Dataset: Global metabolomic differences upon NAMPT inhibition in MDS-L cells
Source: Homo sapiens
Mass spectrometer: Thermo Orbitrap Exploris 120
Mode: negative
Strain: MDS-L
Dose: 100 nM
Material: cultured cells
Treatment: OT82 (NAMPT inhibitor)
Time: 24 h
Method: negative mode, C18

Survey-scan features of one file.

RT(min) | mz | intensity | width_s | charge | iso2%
2.19 | 225.796 | 7.3e4 | 3 | - | -
2.19 | 489.269 | 5.8e4 | 2 | - | -
2.19 | 733.550 | 4.9e4 | 2 | - | -
2.20 | 391.289 | 2.3e5 | 11 | - | -
2.20 | 611.402 | 2.1e5 | 4 | - | -
2.20 | 417.268 | 1.9e5 | 14 | - | -
2.20 | 273.134 | 9.5e4 | 4 | - | -
2.20 | 199.098 | 7.0e4 | 2 | - | -
2.20 | 309.207 | 6.7e4 | 2 | - | -
2.20 | 387.275 | 6.0e4 | 2 | - | -
2.20 | 913.580 | 5.1e4 | 1 | - | -
2.20 | 473.385 | 3.5e5 | 15 | - | -
2.20 | 469.282 | 3.4e5 | 9 | - | -
2.20 | 469.293 | 2.1e5 | 14 | - | -
2.20 | 103.957 | 7.6e4 | 2 | - | -
2.20 | 330.292 | 6.1e4 | 3 | - | -
2.20 | 217.123 | 5.7e4 | 2 | - | -
2.20 | 87.045 | 5.6e4 | 2 | - | -
2.20 | 612.386 | 5.4e4 | 5 | - | -
2.21 | 361.278 | 1.9e5 | 15 | - | -
2.21 | 137.892 | 1.4e5 | 4 | - | -
2.21 | 653.358 | 1.3e5 | 5 | - | -
2.21 | 409.262 | 1.1e5 | 6 | - | -
2.21 | 521.219 | 1.0e5 | 11 | - | -
2.21 | 774.545 | 8.8e4 | 3 | - | -
2.21 | 68.014 | 5.4e4 | 2 | - | -
2.21 | 429.287 | 4.5e4 | 2 | - | -
2.21 | 426.877 | 3.5e5 | 1 | - | -
2.21 | 269.212 | 2.8e5 | 3 | - | -
2.21 | 311.223 | 2.7e5 | 2 | - | -
2.21 | 617.482 | 2.0e5 | 4 | - | -
2.21 | 490.892 | 1.9e5 | 1 | - | -
2.21 | 488.895 | 1.8e5 | 2 | - | -
2.21 | 343.267 | 1.7e5 | 8 | - | -
2.21 | 318.905 | 1.7e5 | 2 | - | -
2.21 | 764.523 | 1.6e5 | 14 | - | -
2.21 | 316.908 | 1.3e5 | 1 | - | -
2.21 | 308.198 | 1.2e5 | 7 | - | -
2.21 | 580.339 | 1.0e5 | 4 | - | -
2.21 | 258.216 | 8.9e4 | 1 | - | -
2.21 | 85.030 | 7.8e4 | 5 | - | -
2.21 | 165.041 | 7.7e4 | 6 | - | -
2.21 | 280.931 | 5.7e4 | 2 | - | -
2.21 | 385.260 | 5.1e4 | 3 | - | -
2.22 | 432.868 | 1.7e5 | 2 | - | -
2.22 | 466.847 | 1.2e5 | 2 | - | -
2.22 | 119.035 | 7.2e4 | 2 | - | -
2.22 | 134.035 | 6.2e4 | 5 | - | -
2.22 | 171.066 | 5.3e4 | 3 | - | -
2.22 | 367.358 | 4.7e4 | 2 | - | -
2.22 | 303.181 | 3.9e5 | 2 | - | -
2.22 | 766.539 | 3.1e5 | 6 | - | -
2.22 | 420.153 | 3.0e5 | 14 | - | -
2.22 | 419.283 | 2.7e5 | 2 | - | -
2.22 | 593.373 | 2.6e5 | 55 | - | -
2.22 | 513.434 | 1.9e5 | 2 | - | -
2.22 | 353.207 | 1.7e5 | 7 | - | -
2.22 | 260.183 | 1.7e5 | 1 | - | -
2.22 | 601.451 | 1.7e5 | 1 | - | -
2.22 | 355.153 | 1.5e5 | 2 | - | -
2.22 | 353.228 | 1.3e5 | 1 | - | -
2.22 | 615.502 | 1.1e5 | 2 | - | -
2.22 | 501.111 | 8.3e4 | 3 | - | -
2.22 | 743.542 | 7.0e4 | 4 | - | -
2.22 | 269.249 | 5.6e4 | 3 | - | -
2.23 | 641.358 | 3.9e5 | 2 | 1 | -
2.23 | 160.936 | 2.7e5 | 5 | - | -
2.23 | 293.153 | 2.4e5 | 1 | - | -
2.23 | 299.223 | 1.6e5 | 2 | - | -
2.23 | 648.521 | 1.4e5 | 1 | - | -
2.23 | 841.502 | 1.2e5 | 2 | - | -
2.23 | 81.034 | 1.1e5 | 2 | - | -
2.23 | 497.261 | 8.3e4 | 2 | - | -
2.23 | 213.077 | 8.3e4 | 11 | - | -
2.23 | 259.082 | 7.9e4 | 4 | - | -
2.23 | 163.040 | 7.9e4 | 11 | - | -
2.23 | 765.527 | 7.8e4 | 15 | - | -
2.23 | 227.129 | 6.6e4 | 8 | - | -
2.23 | 100.934 | 5.8e4 | 3 | - | -
2.23 | 738.541 | 5.8e4 | 5 | - | -
2.23 | 161.100 | 4.2e4 | 3 | - | -
2.23 | 256.236 | 2.0e5 | 10 | - | -
2.23 | 136.863 | 1.6e5 | 2 | - | -
2.23 | 397.254 | 1.5e5 | 10 | - | -
2.23 | 168.989 | 1.2e5 | 8 | - | -
2.23 | 169.834 | 1.1e5 | 2 | - | -
2.23 | 698.472 | 1.0e5 | 1 | - | -
2.23 | 343.177 | 9.2e4 | 9 | - | -
2.23 | 724.487 | 8.9e4 | 5 | - | -
2.23 | 470.286 | 8.9e4 | 5 | - | -
2.23 | 345.168 | 8.6e4 | 13 | - | -
2.23 | 153.869 | 8.4e4 | 2 | - | -
2.23 | 331.140 | 8.3e4 | 12 | - | -
2.23 | 590.268 | 7.8e4 | 4 | - | -
2.23 | 253.217 | 6.9e4 | 10 | - | -
2.23 | 215.051 | 6.3e4 | 5 | - | -
2.23 | 839.563 | 6.1e4 | 3 | - | -
2.23 | 299.186 | 4.7e4 | 3 | - | -
2.24 | 145.051 | 1.9e5 | 2 | - | -
2.24 | 155.874 | 1.3e5 | 16 | - | -
2.24 | 489.344 | 8.7e4 | 2 | - | -
2.24 | 167.837 | 8.6e4 | 3 | - | -
2.24 | 117.056 | 8.5e4 | 8 | - | -
2.24 | 346.260 | 8.2e4 | 2 | - | -
2.24 | 714.508 | 8.1e4 | 16 | - | -
2.24 | 590.339 | 6.0e4 | 3 | - | -
2.24 | 201.077 | 1.4e5 | 7 | - | -
2.24 | 535.402 | 1.3e5 | 7 | - | -
2.24 | 354.204 | 8.7e4 | 5 | - | -
2.24 | 367.269 | 8.5e4 | 9 | - | -
2.24 | 199.098 | 8.4e4 | 2 | - | -
2.24 | 569.329 | 6.3e4 | 6 | - | -
2.24 | 867.518 | 2.4e5 | 2 | 1 | -
2.24 | 611.037 | 2.3e5 | 2 | - | -
2.24 | 401.141 | 1.7e5 | 7 | - | -
2.24 | 699.478 | 1.1e5 | 5 | - | -
2.24 | 711.479 | 8.6e4 | 8 | - | -
2.24 | 299.150 | 6.1e4 | 14 | - | -
2.24 | 862.553 | 6.1e4 | 2 | - | -
2.25 | 134.047 | 5.5e4 | 7 | - | -
2.25 | 253.142 | 2.4e5 | 2 | - | -
2.25 | 91.022 | 1.9e5 | 1 | - | -
2.25 | 340.203 | 1.5e5 | 16 | - | -
2.25 | 152.002 | 8.0e4 | 11 | - | -
2.25 | 135.945 | 7.2e4 | 14 | - | -
2.25 | 587.239 | 7.1e4 | 8 | - | -
2.25 | 373.297 | 7.0e4 | 3 | - | -
2.25 | 71.014 | 6.5e4 | 5 | - | -
2.25 | 175.061 | 6.3e4 | 2 | - | -
2.26 | 114.936 | 2.2e5 | 36 | - | -
2.26 | 463.166 | 2.2e5 | 1 | - | -
2.26 | 408.269 | 2.2e5 | 8 | - | -
2.26 | 388.155 | 1.8e5 | 1 | - | -
2.26 | 863.565 | 1.5e5 | 14 | - | -
2.26 | 379.244 | 1.4e5 | 7 | - | -
2.26 | 579.412 | 1.3e5 | 2 | - | -
2.26 | 450.271 | 1.3e5 | 4 | - | -
2.26 | 549.290 | 1.1e5 | 5 | - | -
2.26 | 724.988 | 8.5e4 | 4 | - | -
2.26 | 618.485 | 7.4e4 | 4 | - | -
2.26 | 301.093 | 6.6e4 | 2 | - | -
2.26 | 472.267 | 6.0e4 | 2 | - | -
2.26 | 737.494 | 5.9e4 | 2 | - | -
2.26 | 565.245 | 5.7e4 | 13 | - | -
2.26 | 219.087 | 4.5e4 | 3 | - | -
2.26 | 348.203 | 3.7e5 | 2 | - | -
2.26 | 83.025 | 3.4e5 | 1 | - | -
2.26 | 887.563 | 3.4e5 | 8 | 1 | -
2.26 | 166.994 | 2.7e5 | 41 | - | -
2.26 | 284.268 | 1.2e5 | 14 | - | -
2.26 | 526.203 | 1.2e5 | 23 | - | -
2.26 | 301.129 | 9.0e4 | 3 | - | -
2.26 | 227.093 | 8.3e4 | 5 | - | -
2.26 | 325.238 | 8.0e4 | 2 | - | -
2.26 | 816.576 | 7.0e4 | 3 | - | -
2.26 | 223.028 | 5.4e4 | 2 | - | -
2.27 | 96.970 | 3.4e5 | 7 | - | -
2.27 | 342.173 | 1.8e5 | 6 | - | -
2.27 | 118.918 | 1.0e5 | 17 | - | -
2.27 | 239.165 | 9.0e4 | 5 | - | -
2.27 | 399.252 | 7.8e4 | 7 | - | -
2.27 | 817.503 | 7.7e4 | 2 | - | -
2.27 | 393.374 | 7.3e4 | 6 | - | -
2.27 | 289.129 | 6.9e4 | 3 | - | -
2.27 | 239.092 | 4.0e4 | 2 | - | -
2.27 | 255.088 | 1.4e5 | 10 | - | -
2.27 | 712.486 | 1.0e5 | 6 | 2 | -
2.27 | 199.007 | 7.7e4 | 11 | - | -
2.27 | 424.274 | 6.8e4 | 4 | - | -
2.27 | 113.024 | 6.5e4 | 6 | - | -
2.27 | 114.020 | 5.6e4 | 1 | - | -
2.27 | 317.124 | 5.4e4 | 3 | - | -
2.27 | 317.160 | 4.8e4 | 2 | - | -
2.27 | 435.278 | 3.8e4 | 3 | - | -
2.27 | 269.103 | 3.7e4 | 2 | - | -
2.28 | 474.388 | 1.4e5 | 9 | - | -
2.28 | 861.549 | 9.9e4 | 6 | - | -
2.28 | 583.187 | 9.1e4 | 1 | - | -
2.28 | 383.280 | 9.0e4 | 2 | - | -
2.28 | 287.994 | 8.2e4 | 8 | - | -
2.28 | 843.518 | 6.5e4 | 2 | - | -
2.28 | 837.548 | 5.3e4 | 2 | - | -
2.28 | 169.087 | 5.0e4 | 2 | - | -
2.28 | 392.292 | 4.7e4 | 5 | - | -
2.28 | 327.254 | 3.9e5 | 2 | 1 | -
2.28 | 329.288 | 3.0e5 | 28 | - | -
2.28 | 381.231 | 8.7e4 | 5 | - | -
2.28 | 203.056 | 7.9e4 | 4 | - | -
2.28 | 720.498 | 6.4e4 | 2 | - | -
2.28 | 433.167 | 4.9e4 | 3 | - | -
2.28 | 678.451 | 4.8e4 | 1 | - | -
2.28 | 185.045 | 4.7e4 | 2 | - | -
2.28 | 198.932 | 4.4e4 | 3 | - | -
2.28 | 743.543 | 3.8e4 | 2 | - | -
2.28 | 501.398 | 3.7e4 | 2 | - | -
2.28 | 241.072 | 1.0e5 | 6 | - | -
2.28 | 227.015 | 9.2e4 | 8 | - | -
2.28 | 495.318 | 8.7e4 | 4 | - | -
2.28 | 85.030 | 7.2e4 | 7 | - | -
2.28 | 445.248 | 6.8e4 | 5 | - | -
2.28 | 329.161 | 6.5e4 | 4 | - | -
2.28 | 393.312 | 6.2e4 | 2 | - | -
2.28 | 489.269 | 6.0e4 | 5 | - | -
2.28 | 315.145 | 5.2e4 | 8 | - | -
2.28 | 705.479 | 5.1e4 | 3 | - | -
2.28 | 78.959 | 4.6e4 | 8 | - | -
2.29 | 535.403 | 1.2e5 | 5 | - | -
2.29 | 344.170 | 9.6e4 | 5 | - | -
2.29 | 653.358 | 9.1e4 | 5 | - | -
2.29 | 535.349 | 7.5e4 | 2 | - | -
2.29 | 612.386 | 7.5e4 | 10 | - | -
2.29 | 711.981 | 7.2e4 | 5 | - | -
2.29 | 911.565 | 6.1e4 | 11 | - | -
2.29 | 913.580 | 6.0e4 | 2 | - | -
2.29 | 841.579 | 5.5e4 | 3 | - | -
2.29 | 698.973 | 5.4e4 | 6 | - | -
2.29 | 501.110 | 4.7e4 | 2 | - | -
2.29 | 564.251 | 3.5e4 | 1 | - | -
2.29 | 625.052 | 1.1e5 | 1 | - | -
2.29 | 775.549 | 7.8e4 | 6 | - | -
2.29 | 99.045 | 7.6e4 | 8 | - | -
2.29 | 307.159 | 7.3e4 | 14 | - | -
2.29 | 102.957 | 5.6e4 | 3 | - | -
2.29 | 599.508 | 5.3e4 | 5 | - | -
2.29 | 128.933 | 5.1e4 | 3 | - | -
2.29 | 457.212 | 5.1e4 | 2 | - | -
2.30 | 83.025 | 3.1e5 | 1 | - | -
2.30 | 99.020 | 5.6e4 | 2 | - | -
2.30 | 121.944 | 4.2e4 | 4 | - | -
2.30 | 115.076 | 4.1e4 | 1 | - | -
2.30 | 326.188 | 3.0e5 | 34 | - | -
2.30 | 243.087 | 7.6e4 | 8 | - | -
2.30 | 241.996 | 4.2e4 | 2 | - | -
2.30 | 487.419 | 3.9e4 | 2 | - | -
2.31 | 221.155 | 2.8e5 | 2 | - | -
2.31 | 169.834 | 5.6e4 | 2 | - | -
2.31 | 155.071 | 5.4e4 | 7 | - | -
2.31 | 249.153 | 4.8e4 | 4 | - | -
2.31 | 612.403 | 4.3e4 | 3 | - | -
2.31 | 528.256 | 3.5e4 | 2 | - | -
2.31 | 84.951 | 1.7e5 | 14 | - | -
2.31 | 596.334 | 9.1e4 | 1 | - | -
2.31 | 561.438 | 7.9e4 | 6 | - | -
2.31 | 776.555 | 5.9e4 | 2 | - | -
2.31 | 185.045 | 4.8e4 | 1 | - | -
2.31 | 597.368 | 4.3e4 | 1 | - | -
2.31 | 94.925 | 4.3e4 | 2 | - | -
2.32 | 613.033 | 1.7e5 | 2 | - | -
2.32 | 527.450 | 1.6e5 | 2 | 1 | -
2.32 | 503.360 | 8.1e4 | 1 | - | -
2.32 | 107.015 | 6.5e4 | 1 | - | -
2.32 | 330.292 | 6.2e4 | 15 | - | -
2.32 | 511.313 | 5.8e4 | 1 | - | -
2.32 | 510.263 | 5.8e4 | 4 | - | -
2.32 | 588.988 | 5.0e4 | 2 | - | -
2.32 | 136.863 | 2.1e5 | 5 | - | -
2.32 | 403.138 | 8.3e4 | 7 | - | -
2.32 | 485.271 | 8.2e4 | 11 | - | -
2.32 | 130.931 | 5.7e4 | 2 | - | -
2.32 | 75.009 | 4.3e4 | 2 | - | -
2.32 | 256.846 | 4.1e4 | 2 | - | -
2.32 | 435.260 | 4.0e4 | 4 | - | -
2.32 | 677.485 | 4.0e4 | 2 | - | -
2.33 | 786.529 | 2.9e4 | 2 | - | -
2.33 | 341.270 | 1.0e5 | 2 | - | -
2.33 | 327.180 | 9.2e4 | 7 | - | -
2.33 | 355.285 | 6.5e4 | 3 | - | -
2.33 | 179.035 | 5.5e4 | 5 | - | -
2.33 | 95.952 | 5.5e4 | 18 | - | -
2.33 | 515.281 | 5.3e4 | 7 | - | -
2.33 | 243.160 | 4.5e4 | 2 | - | -
2.33 | 747.566 | 3.9e4 | 1 | - | -
2.33 | 426.188 | 2.3e5 | 8 | 1 | -
2.33 | 713.492 | 6.9e4 | 3 | - | -
2.33 | 303.109 | 6.8e4 | 5 | - | -
2.33 | 285.098 | 5.6e4 | 2 | - | -
2.33 | 171.066 | 5.5e4 | 5 | - | -
2.33 | 206.960 | 5.0e4 | 10 | - | -
2.33 | 295.228 | 4.3e4 | 2 | - | -
2.33 | 285.083 | 4.2e4 | 3 | - | -
2.33 | 838.560 | 3.8e4 | 4 | - | -
2.34 | 87.009 | 2.8e5 | 81 | - | -
2.34 | 629.998 | 2.4e5 | 2 | - | -
2.34 | 657.017 | 9.8e4 | 2 | - | -
2.34 | 550.292 | 4.0e4 | 2 | - | -
2.34 | 83.050 | 4.0e4 | 1 | - | -
2.34 | 213.113 | 3.9e4 | 2 | - | -
2.34 | 515.450 | 2.3e5 | 4 | 1 | -
2.34 | 491.359 | 1.0e5 | 1 | - | -
2.34 | 677.449 | 9.3e4 | 12 | - | -
2.34 | 433.335 | 6.6e4 | 12 | - | -
2.34 | 307.205 | 6.5e4 | 7 | - | -
2.34 | 373.297 | 5.5e4 | 9 | - | -
2.34 | 267.158 | 5.3e4 | 3 | - | -
2.34 | 285.207 | 4.6e4 | 8 | - | -
2.34 | 74.025 | 4.6e4 | 3 | - | -
2.35 | 313.165 | 1.0e5 | 7 | - | -
2.35 | 443.259 | 6.7e4 | 5 | - | -
2.35 | 631.995 | 6.6e4 | 1 | - | -
2.35 | 207.012 | 5.1e4 | 9 | - | -
2.35 | 249.078 | 4.9e4 | 3 | - | -
2.35 | 593.428 | 4.9e4 | 3 | - | -
2.35 | 311.981 | 4.3e4 | 12 | - | -
2.35 | 597.368 | 4.0e4 | 8 | - | -
2.35 | 773.534 | 3.2e4 | 3 | - | -
2.35 | 204.973 | 6.4e4 | 11 | - | -
2.35 | 221.082 | 6.2e4 | 15 | - | -
2.35 | 68.014 | 5.7e4 | 15 | - | -
2.35 | 182.989 | 3.0e4 | 4 | - | -
2.36 | 312.172 | 2.9e5 | 69 | - | -
2.36 | 180.034 | 1.8e5 | 13 | - | -
2.36 | 99.926 | 1.4e5 | 11 | - | -
2.36 | 615.360 | 1.0e5 | 11 | - | -
2.36 | 367.270 | 8.9e4 | 1 | - | -
2.36 | 269.249 | 6.9e4 | 5 | - | -
2.36 | 115.004 | 6.4e4 | 5 | - | -
2.36 | 590.267 | 6.4e4 | 15 | - | -
2.36 | 451.362 | 4.8e4 | 5 | - | -
2.36 | 417.211 | 4.7e4 | 3 | - | -
2.36 | 301.093 | 4.2e4 | 4 | - | -
2.36 | 237.099 | 3.7e4 | 2 | - | -
2.36 | 527.199 | 3.5e4 | 2 | - | -
2.36 | 112.955 | 1.1e5 | 26 | - | -
2.36 | 248.582 | 1.0e5 | 4 | - | -
2.36 | 199.061 | 8.4e4 | 14 | - | -
2.36 | 196.029 | 7.1e4 | 14 | - | -
2.36 | 128.942 | 5.8e4 | 3 | - | -
2.36 | 145.027 | 5.0e4 | 2 | - | -
2.36 | 631.000 | 3.7e4 | 2 | - | -
2.37 | 747.518 | 1.7e5 | 16 | - | -
2.37 | 568.982 | 1.7e5 | 1 | - | -
2.37 | 604.959 | 1.3e5 | 1 | - | -
2.37 | 629.003 | 1.1e5 | 1 | - | -
2.37 | 285.244 | 1.1e5 | 4 | - | -
2.37 | 423.074 | 9.6e4 | 2 | - | -
2.37 | 606.955 | 6.7e4 | 1 | - | -
2.37 | 317.124 | 5.6e4 | 6 | - | -
2.37 | 678.553 | 5.0e4 | 5 | - | -
2.37 | 425.071 | 5.1e4 | 2 | - | -
2.37 | 344.170 | 4.4e4 | 2 | - | -
2.37 | 124.002 | 4.0e4 | 3 | - | -
2.37 | 239.060 | 3.9e4 | 5 | - | -
2.37 | 122.024 | 3.8e4 | 5 | - | -
2.37 | 367.285 | 7.6e4 | 5 | - | -
2.37 | 223.798 | 7.4e4 | 10 | - | -
2.37 | 369.259 | 5.6e4 | 19 | - | -
2.37 | 840.575 | 5.3e4 | 3 | - | -
2.37 | 671.351 | 5.1e4 | 4 | - | -
2.37 | 140.986 | 4.4e4 | 5 | - | -
2.37 | 724.521 | 3.2e4 | 2 | - | -
2.38 | 84.009 | 4.5e4 | 4 | - | -
2.38 | 223.170 | 3.6e4 | 1 | - | -
2.38 | 819.518 | 1.5e5 | 2 | 1 | -
2.38 | 113.989 | 8.2e4 | 7 | - | -
2.38 | 288.778 | 4.0e4 | 2 | - | -
2.38 | 819.496 | 3.7e4 | 2 | - | -
2.39 | 241.996 | 5.5e4 | 9 | - | -
2.39 | 180.957 | 4.7e4 | 7 | - | -
2.39 | 103.957 | 4.4e4 | 6 | - | -
2.39 | 162.914 | 3.7e4 | 4 | - | -
2.39 | 645.993 | 3.8e5 | 1 | - | -
2.39 | 670.038 | 3.4e5 | 2 | - | -
2.39 | 564.344 | 3.2e5 | 4 | 1 | -
2.39 | 441.263 | 2.2e5 | 26 | - | -
2.39 | 673.012 | 1.7e5 | 1 | - | -
2.39 | 157.051 | 1.3e5 | 31 | - | -
2.39 | 594.375 | 1.3e5 | 8 | - | -
2.39 | 647.990 | 1.2e5 | 1 | - | -
2.39 | 279.164 | 6.9e4 | 4 | - | -
2.39 | 320.190 | 6.4e4 | 4 | - | -
2.39 | 156.997 | 5.6e4 | 13 | - | -
2.39 | 393.313 | 5.5e4 | 10 | - | -
2.39 | 679.024 | 5.2e4 | 2 | - | -
2.39 | 271.082 | 4.6e4 | 15 | - | -
2.39 | 511.313 | 4.2e4 | 5 | - | -
2.39 | 679.547 | 3.5e4 | 2 | - | -
2.39 | 157.872 | 3.5e4 | 3 | - | -
2.40 | 295.228 | 6.6e4 | 4 | - | -
2.40 | 779.517 | 5.7e4 | 11 | - | -
2.40 | 289.129 | 5.1e4 | 6 | - | -
2.40 | 83.050 | 3.3e4 | 2 | - | -
2.40 | 445.336 | 3.2e4 | 3 | - | -
2.40 | 136.863 | 2.4e5 | 6 | - | -
2.40 | 117.933 | 7.5e4 | 5 | - | -
2.40 | 459.351 | 6.9e4 | 5 | - | -
2.40 | 311.259 | 5.7e4 | 2 | - | -
2.40 | 341.269 | 4.7e4 | 2 | - | -
2.40 | 225.796 | 3.0e4 | 4 | - | -
2.41 | 368.266 | 2.9e5 | 59 | - | -
2.41 | 294.183 | 9.0e4 | 10 | - | -
2.41 | 586.531 | 8.3e4 | 8 | - | -
2.41 | 159.030 | 7.6e4 | 6 | - | -
2.41 | 114.020 | 6.9e4 | 4 | - | -
2.41 | 169.051 | 6.5e4 | 11 | - | -
2.41 | 429.213 | 5.6e4 | 9 | - | -
2.41 | 711.981 | 5.4e4 | 2 | - | -
2.41 | 137.987 | 4.8e4 | 7 | - | -
2.41 | 257.139 | 4.6e4 | 7 | - | -
2.41 | 329.161 | 4.5e4 | 6 | - | -
2.41 | 321.211 | 3.9e4 | 4 | - | -
